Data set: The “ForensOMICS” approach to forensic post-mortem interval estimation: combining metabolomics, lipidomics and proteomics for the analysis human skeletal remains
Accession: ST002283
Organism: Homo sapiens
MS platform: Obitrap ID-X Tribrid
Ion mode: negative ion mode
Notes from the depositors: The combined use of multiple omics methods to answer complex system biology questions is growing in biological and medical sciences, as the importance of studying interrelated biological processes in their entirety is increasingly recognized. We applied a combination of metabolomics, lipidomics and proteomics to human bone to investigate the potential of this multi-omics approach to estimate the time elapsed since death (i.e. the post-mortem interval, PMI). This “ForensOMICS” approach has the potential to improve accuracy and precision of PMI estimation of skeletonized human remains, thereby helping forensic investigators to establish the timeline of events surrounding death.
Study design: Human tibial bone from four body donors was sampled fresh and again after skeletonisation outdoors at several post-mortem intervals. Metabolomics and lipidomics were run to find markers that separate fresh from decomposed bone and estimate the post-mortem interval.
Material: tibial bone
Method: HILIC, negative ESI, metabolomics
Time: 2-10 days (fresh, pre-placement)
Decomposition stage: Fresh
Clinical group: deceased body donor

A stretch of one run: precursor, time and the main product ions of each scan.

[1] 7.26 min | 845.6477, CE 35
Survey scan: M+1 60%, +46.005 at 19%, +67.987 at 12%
strong (>30%): 181.122 281.247 581.403 845.647
medium (5-30%): 163.112 199.133 207.101 225.112 243.123 255.231 317.159
weak (<5%): 93.963 99.008 145.160 149.820 167.021 211.886 300.067 340.150 347.421 552.529 777.591

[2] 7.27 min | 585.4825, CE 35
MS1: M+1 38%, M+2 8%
strong (>30%): 77.961 118.997 123.857 139.006 239.288
medium (5-30%): 84.108 90.875 93.857 147.155 411.292 514.526

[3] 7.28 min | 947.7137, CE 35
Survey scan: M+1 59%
strong (>30%): 115.075 255.231 269.852 281.247 429.167 763.609 777.586 819.633
medium (5-30%): 113.963 124.940 157.830 211.039 244.945 257.272

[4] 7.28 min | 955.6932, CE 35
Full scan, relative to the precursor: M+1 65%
strong (>30%): 116.006 216.154 293.245 324.765 507.524 518.659 619.433 687.503 777.536 893.063 909.645

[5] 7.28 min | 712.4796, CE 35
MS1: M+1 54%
strong (>30%): 100.934 115.921 158.976
medium (5-30%): 148.032 194.992 363.120 391.821 397.075

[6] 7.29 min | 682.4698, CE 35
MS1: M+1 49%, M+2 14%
strong (>30%): 100.933 115.920 158.974
medium (5-30%): 171.851 229.260 325.329 374.940 414.900 423.483

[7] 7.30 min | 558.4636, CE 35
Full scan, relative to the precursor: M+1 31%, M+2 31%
strong (>30%): 128.951 131.841 156.042 182.815 268.056 277.825 313.667 435.343 558.462

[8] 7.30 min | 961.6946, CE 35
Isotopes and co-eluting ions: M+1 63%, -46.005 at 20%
strong (>30%): 114.953 124.095 144.817 167.896 174.955 221.822 253.216 255.232 281.247 290.785 343.193 428.694 546.296 553.263 719.059
medium (5-30%): 103.934

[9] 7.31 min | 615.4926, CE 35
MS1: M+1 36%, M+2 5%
strong (>30%): 305.853 355.127 415.388 571.734

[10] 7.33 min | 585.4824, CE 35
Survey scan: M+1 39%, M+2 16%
strong (>30%): 106.112 106.131 139.006 298.930 410.314 517.244

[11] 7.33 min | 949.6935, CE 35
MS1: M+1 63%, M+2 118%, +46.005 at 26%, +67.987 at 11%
strong (>30%): 171.101 255.231 281.247 721.560 763.612 777.583 819.632 949.682
medium (5-30%): 96.075 102.885 153.969 211.934 373.037 811.577 827.320 842.681

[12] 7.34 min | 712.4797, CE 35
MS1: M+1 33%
strong (>30%): 100.934 115.921 158.975 258.281 262.224 602.872

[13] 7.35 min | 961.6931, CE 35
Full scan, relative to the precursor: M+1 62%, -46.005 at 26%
strong (>30%): 120.833 155.134 190.900 191.819 201.029 253.215 255.231 281.247 304.192 310.317 369.007 452.180 852.875 876.809 915.686

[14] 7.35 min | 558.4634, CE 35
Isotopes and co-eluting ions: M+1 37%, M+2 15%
strong (>30%): 129.976 138.076 141.858 283.073 305.914 361.116 377.735 384.697 500.152

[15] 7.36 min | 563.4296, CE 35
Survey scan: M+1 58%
strong (>30%): 563.429
medium (5-30%): 293.137
weak (<5%): 100.933 132.978 164.083 195.065 205.159 211.982 249.148 274.235 370.720 426.075 547.868

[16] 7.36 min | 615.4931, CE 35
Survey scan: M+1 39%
strong (>30%): 173.403 173.412
medium (5-30%): 76.751 104.426 107.781 125.664 132.298 162.650 190.324 205.790 313.808 399.210

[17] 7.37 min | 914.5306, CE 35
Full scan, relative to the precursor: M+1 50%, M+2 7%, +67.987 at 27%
strong (>30%): 112.985
medium (5-30%): 257.190 520.660 533.482 846.656

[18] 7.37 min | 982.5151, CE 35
strong (>30%): 112.985 908.024
medium (5-30%): 103.077 203.041 206.773 451.103 508.598 622.567

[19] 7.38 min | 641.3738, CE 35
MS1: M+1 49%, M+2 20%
strong (>30%): 463.273 464.273 465.272 507.319 597.368
medium (5-30%): 87.081 98.994 118.116 150.899 177.938 178.868 222.242 261.261 365.424 393.854

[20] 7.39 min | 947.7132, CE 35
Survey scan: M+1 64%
strong (>30%): 255.231 281.247 327.073 352.433 476.906 499.363 524.912 667.422 805.072 819.118
medium (5-30%): 110.016 110.095 116.085 123.917 125.096 128.123 142.816 254.000 387.008

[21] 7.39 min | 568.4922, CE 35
strong (>30%): 123.903 386.654 412.189 414.725

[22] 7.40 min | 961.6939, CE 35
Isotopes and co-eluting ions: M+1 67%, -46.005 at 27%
strong (>30%): 97.885 119.883 158.977 165.028 255.231 266.966 281.247 324.336 326.770 457.423 803.956

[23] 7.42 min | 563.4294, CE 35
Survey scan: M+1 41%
strong (>30%): 563.429
medium (5-30%): 164.083 304.379
weak (<5%): 124.008 130.056 204.985 293.137 315.896 339.765

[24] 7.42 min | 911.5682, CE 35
strong (>30%): 112.985 715.575
medium (5-30%): 100.038 123.857 125.974 182.908 236.108 321.790 370.747 652.323 739.003 772.747

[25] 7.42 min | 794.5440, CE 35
strong (>30%): 281.247 748.578
medium (5-30%): 111.081 173.081 229.107 247.117 253.216 254.219 255.231 282.250 483.331 484.334 511.362 512.365 744.552 794.538
weak (<5%): 174.084 256.234 279.231 485.347 556.391 721.194

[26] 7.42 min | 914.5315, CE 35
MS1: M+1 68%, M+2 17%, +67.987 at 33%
strong (>30%): 112.985 846.651
medium (5-30%): 180.972 181.122 281.247 293.200 321.325 444.981 518.660 637.252 675.721

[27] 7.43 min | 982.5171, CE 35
strong (>30%): 112.985 373.239 449.099 502.333 564.755 688.359 914.637 942.683
medium (5-30%): 98.887 99.941 125.107 132.834

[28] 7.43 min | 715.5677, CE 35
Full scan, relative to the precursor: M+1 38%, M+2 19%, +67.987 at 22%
strong (>30%): 108.091 110.886 229.765 322.020 386.122 419.898 458.793 592.795 715.578

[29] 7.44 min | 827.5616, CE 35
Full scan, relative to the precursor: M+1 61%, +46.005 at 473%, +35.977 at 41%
strong (>30%): 96.959 96.969 364.267 767.603 827.560
medium (5-30%): 95.061 96.961 119.008 123.913 152.161

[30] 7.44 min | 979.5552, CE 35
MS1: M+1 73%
strong (>30%): 112.985 122.905 172.084 177.975 211.072 255.232 422.236 433.027 462.653 545.489 911.482
medium (5-30%): 100.033 107.977 193.217 199.047 228.913

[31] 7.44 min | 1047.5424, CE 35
strong (>30%): 112.985 126.911 199.997 203.788 245.247 597.073 650.415 687.984 962.913 999.125

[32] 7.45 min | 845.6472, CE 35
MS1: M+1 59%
strong (>30%): 112.985 281.247 282.251 583.411
medium (5-30%): 113.988 181.122 182.024 217.086 225.112 241.743 255.231 266.836 357.356 437.401 501.151 564.707 567.413 582.407

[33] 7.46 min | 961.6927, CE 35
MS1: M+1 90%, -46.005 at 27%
strong (>30%): 100.002 133.946 144.814 158.827 281.247 371.333 394.821 718.778 826.975

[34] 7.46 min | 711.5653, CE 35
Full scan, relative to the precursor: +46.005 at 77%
strong (>30%): 127.171 201.943 301.852 380.434 405.918 407.688 425.017 656.858 691.282

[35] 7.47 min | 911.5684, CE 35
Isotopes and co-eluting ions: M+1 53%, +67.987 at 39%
strong (>30%): 112.985 715.573
medium (5-30%): 95.049 123.975 180.972 278.284 416.396 425.312 445.335 510.364 574.770 640.354 849.275

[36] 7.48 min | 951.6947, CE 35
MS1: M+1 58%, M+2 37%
strong (>30%): 951.692
weak (<5%): 96.959 101.898 231.828 241.735 255.232 281.246 374.461 703.229

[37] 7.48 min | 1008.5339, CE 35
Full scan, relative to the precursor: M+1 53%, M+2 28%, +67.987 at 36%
strong (>30%): 112.985 392.460
medium (5-30%): 107.102 112.989 121.908 250.283 306.708 337.330 457.009

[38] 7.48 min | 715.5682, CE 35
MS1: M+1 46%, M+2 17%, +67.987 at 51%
strong (>30%): 126.031 303.881 351.096 368.708 368.846 599.034 599.972 611.238 634.262 715.574

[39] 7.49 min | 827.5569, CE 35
strong (>30%): 767.604
medium (5-30%): 96.959 168.042 827.560
weak (<5%): 342.268 354.322 459.854 528.000 695.368

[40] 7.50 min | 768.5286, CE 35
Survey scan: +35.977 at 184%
strong (>30%): 190.234 231.093 255.232 282.250 298.922 397.727 472.786 486.353 588.526 716.577 722.564
medium (5-30%): 89.940 89.968 91.985 92.042 104.010 153.002 161.933

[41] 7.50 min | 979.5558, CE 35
strong (>30%): 112.985 248.957 255.232 525.514 634.410 811.978 884.192
medium (5-30%): 97.882 128.924 136.016

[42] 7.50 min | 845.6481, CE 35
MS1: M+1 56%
strong (>30%): 112.985 225.112 226.116 281.247 282.250 582.407 583.410 783.579
medium (5-30%): 99.008 128.091 181.122 207.102 218.988 249.296 274.152 342.236 431.257 502.890 511.031

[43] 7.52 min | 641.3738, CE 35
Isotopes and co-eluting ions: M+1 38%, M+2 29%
strong (>30%): 463.272 465.272 507.319 597.369
medium (5-30%): 139.922 172.910 245.193 358.354 392.165 464.274

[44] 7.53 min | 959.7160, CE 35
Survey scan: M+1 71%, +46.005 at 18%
strong (>30%): 146.960 174.955 202.763 241.860 281.246 282.251 411.344 768.119 875.203 936.391
medium (5-30%): 141.026 308.218 311.698 316.884

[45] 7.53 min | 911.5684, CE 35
strong (>30%): 112.985 277.274 333.714 616.531 715.571 744.973 775.530 850.070 902.930
medium (5-30%): 93.116 114.873 121.884 124.908 140.097 142.890 178.159 200.133

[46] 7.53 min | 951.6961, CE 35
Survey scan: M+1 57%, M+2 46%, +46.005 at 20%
strong (>30%): 951.692
medium (5-30%): 255.231 281.247
weak (<5%): 96.959 183.795 227.923 277.102 284.860 390.219 414.373 574.521 703.742 713.719 925.410

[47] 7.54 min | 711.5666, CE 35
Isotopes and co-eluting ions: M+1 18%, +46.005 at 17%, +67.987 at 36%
strong (>30%): 125.097 187.098 227.202 255.234 256.237 500.369 711.571
medium (5-30%): 123.933 126.101 188.101 228.205 240.079 244.128 261.135 347.906 348.660 371.361 458.807 471.332 472.336 473.340 501.371

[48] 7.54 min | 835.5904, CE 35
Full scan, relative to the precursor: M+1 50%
strong (>30%): 699.558 789.609
medium (5-30%): 116.115 120.948 121.932 143.872 158.083 207.942 243.934 307.725 317.248 339.150 429.263 482.264 745.597 754.117
weak (<5%): 90.955 112.097

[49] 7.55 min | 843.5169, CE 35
strong (>30%): 112.985 775.530
medium (5-30%): 122.047 124.013 192.944 243.279 281.247 294.806 362.776 404.083 445.846 647.238 707.545 715.574

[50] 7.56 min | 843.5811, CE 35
strong (>30%): 112.985 775.531
medium (5-30%): 100.032 113.024 123.991 206.223 235.863 281.248 281.802 462.187 664.641 715.573
weak (<5%): 112.987

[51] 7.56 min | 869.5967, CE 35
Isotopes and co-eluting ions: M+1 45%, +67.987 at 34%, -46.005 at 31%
strong (>30%): 112.985 741.588
medium (5-30%): 95.001 183.059 195.187 272.828 439.291 681.170 735.631 746.734 801.554

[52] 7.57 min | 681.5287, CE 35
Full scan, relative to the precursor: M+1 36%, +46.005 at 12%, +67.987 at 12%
strong (>30%): 80.984 101.929 119.155 149.032 341.951 412.046

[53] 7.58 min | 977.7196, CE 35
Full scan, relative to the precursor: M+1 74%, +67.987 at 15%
strong (>30%): 977.709
medium (5-30%): 115.076 137.855 171.102 255.232 264.893 281.248 283.261 288.862 320.319 418.326 435.754 475.985 622.611 761.601 805.612
weak (<5%): 103.089 110.046 123.859

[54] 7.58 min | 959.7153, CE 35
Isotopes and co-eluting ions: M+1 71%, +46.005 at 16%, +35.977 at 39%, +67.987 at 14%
strong (>30%): 139.889 174.955 179.015 212.987 255.232 281.247 426.516 450.530 773.020
medium (5-30%): 107.963 114.874

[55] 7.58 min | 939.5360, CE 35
strong (>30%): 112.985 125.096 156.064 156.823 168.866 218.773 238.952 278.205 343.227 380.090 386.130 404.183 497.215 529.644 640.257 762.422

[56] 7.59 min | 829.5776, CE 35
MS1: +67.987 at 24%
strong (>30%): 125.096 769.610 829.576
medium (5-30%): 187.096 243.122 253.216 255.232 279.231 281.247 525.376 761.590
weak (<5%): 97.065 104.104 107.888 146.939 159.166 168.042 194.163 340.368 393.080 783.091 786.395

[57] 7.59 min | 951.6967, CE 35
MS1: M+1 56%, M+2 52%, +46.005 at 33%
strong (>30%): 951.692
medium (5-30%): 255.232 289.149 360.306 559.760
weak (<5%): 96.959 99.033 100.035 160.984 167.900

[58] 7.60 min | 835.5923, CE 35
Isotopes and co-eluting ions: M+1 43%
strong (>30%): 699.558
medium (5-30%): 419.085 445.049 491.335 546.394 789.610
weak (<5%): 97.078 110.983 148.068

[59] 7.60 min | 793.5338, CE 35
strong (>30%): 255.231 747.576 793.534
medium (5-30%): 111.081 155.107 173.081 196.014 220.893 225.112 247.117 251.102 253.216 279.232 281.247 311.848 399.075 409.983 485.348 509.345 553.470 555.387 747.402

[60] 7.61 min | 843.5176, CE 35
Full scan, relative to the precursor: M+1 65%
strong (>30%): 112.985 600.959 675.365 775.535 793.622
medium (5-30%): 97.944 108.955 109.010 118.051 123.954 132.010 158.008 193.939 240.237 261.973 379.710

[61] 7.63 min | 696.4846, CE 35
strong (>30%): 83.049 100.933 116.938 148.930 158.974 190.868 205.121 289.056 290.148 294.865 457.174 461.435 547.894 642.760

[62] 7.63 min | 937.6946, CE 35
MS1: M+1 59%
strong (>30%): 112.985 116.138 121.091 123.866 124.103 136.127 155.162 180.812 253.217 281.246 339.697 367.250 532.110 575.834 785.558 801.542 822.530 843.206 855.924 891.621

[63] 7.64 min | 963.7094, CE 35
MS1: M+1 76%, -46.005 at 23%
strong (>30%): 104.048 154.085 204.064 250.097 253.216 281.246 291.196 313.039 454.177 497.418 522.430 935.697
